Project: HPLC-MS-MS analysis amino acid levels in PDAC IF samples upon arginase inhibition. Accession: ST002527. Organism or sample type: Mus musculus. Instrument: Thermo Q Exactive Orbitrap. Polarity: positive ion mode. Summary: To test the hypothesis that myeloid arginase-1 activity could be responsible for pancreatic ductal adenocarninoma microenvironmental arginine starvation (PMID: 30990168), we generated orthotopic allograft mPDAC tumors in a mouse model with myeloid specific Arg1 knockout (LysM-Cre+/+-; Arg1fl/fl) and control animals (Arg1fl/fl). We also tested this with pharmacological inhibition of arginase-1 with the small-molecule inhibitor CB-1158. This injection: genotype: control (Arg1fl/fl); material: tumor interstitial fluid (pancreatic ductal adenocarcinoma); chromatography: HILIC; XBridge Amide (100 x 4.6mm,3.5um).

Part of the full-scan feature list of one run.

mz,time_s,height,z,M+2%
368.1806,442,5.0e4,-,-
228.2319,442,3.5e4,-,-
339.1323,443,7.4e5,1,-
114.8926,443,3.8e5,-,-
260.9898,443,1.8e5,-,-
245.0158,443,1.5e5,-,-
217.1180,443,1.1e5,-,-
202.1546,443,8.4e4,-,-
275.1708,443,8.3e4,-,-
219.1223,443,7.0e4,-,-
246.7839,443,7.0e4,-,-
170.1174,443,6.1e4,-,-
157.0968,443,5.7e4,-,-
136.0758,443,5.6e4,-,-
111.0551,443,4.3e4,-,-
156.1018,443,4.0e4,-,-
132.1118,445,2.0e5,-,-
214.8358,445,5.9e4,-,-
236.1489,445,5.3e4,-,-
98.9841,445,4.9e4,-,-
228.8125,445,3.6e4,-,-
214.1801,445,3.5e4,-,-
273.0480,446,7.1e5,1,-
287.0625,446,6.3e5,1,-
146.1174,446,5.7e5,1,-
230.1383,446,5.6e5,1,-
185.1282,446,4.2e5,1,-
319.0103,446,3.7e5,-,-
341.2902,446,2.7e5,1,-
88.0756,446,2.6e5,-,-
139.1293,446,1.5e5,-,-
257.0739,446,1.3e5,-,-
346.3307,446,1.1e5,-,-
200.1643,446,1.1e5,-,-
188.1280,446,9.4e4,-,-
127.0864,446,9.3e4,-,-
180.1015,446,8.8e4,-,-
360.9947,446,8.6e4,-,-
470.3689,446,8.3e4,-,-
102.0912,446,8.0e4,-,-
187.0364,446,7.5e4,-,-
485.1897,446,6.9e4,-,-
175.0713,446,6.8e4,-,-
230.8098,446,6.0e4,-,-
239.1485,446,5.7e4,-,-
91.0582,446,5.6e4,-,-
404.2057,446,5.6e4,-,-
139.0864,446,5.1e4,-,-
172.1329,446,5.0e4,-,-
138.0913,446,4.9e4,-,-
362.9919,446,4.3e4,-,-
345.0208,446,3.9e4,-,-
331.9879,447,2.0e5,-,-
487.1771,447,1.7e5,-,-
262.2009,447,1.6e5,-,-
203.0315,447,1.4e5,-,-
106.0861,447,1.4e5,-,-
194.1649,447,1.3e5,-,-
114.0549,447,1.0e5,-,-
233.0420,447,9.0e4,-,-
182.1022,447,8.7e4,-,-
132.0616,447,7.1e4,-,-
219.1357,447,6.3e4,-,-
127.0499,447,5.7e4,-,-
215.1749,447,5.3e4,-,-
165.1347,447,5.0e4,-,-
321.0081,447,4.3e4,-,-
192.2308,447,3.8e4,-,-
85.0276,447,3.5e4,-,-
266.0744,449,7.3e5,1,-
187.0573,449,1.9e5,-,-
89.1072,449,1.6e5,-,-
139.1079,449,1.3e5,-,-
181.1332,449,4.2e4,-,-
118.1225,450,7.7e5,-,-
172.0965,450,2.9e5,-,-
217.0681,450,1.3e5,-,-
116.1070,450,1.2e5,-,-
192.1225,450,9.3e4,-,-
240.1203,450,6.3e4,-,-
172.1191,450,5.3e4,-,-
74.0785,450,4.4e4,-,-
246.1332,451,4.7e5,1,-
148.0965,451,3.5e5,-,-
342.2743,451,1.7e5,-,-
284.0462,451,1.4e5,-,-
132.0853,451,1.3e5,-,-
473.2636,451,1.3e5,-,-
332.3224,451,1.2e5,-,-
274.1644,451,1.1e5,-,-
132.0883,451,7.5e4,-,-
69.0699,451,7.2e4,-,-
160.1808,451,7.2e4,-,-
256.0948,451,5.9e4,-,-
284.2325,451,4.2e4,-,-
340.9923,451,4.2e4,-,-
127.0322,451,3.5e4,-,-
138.1218,453,5.8e5,-,-
276.1801,453,4.6e5,1,-
137.1122,453,2.8e5,-,-
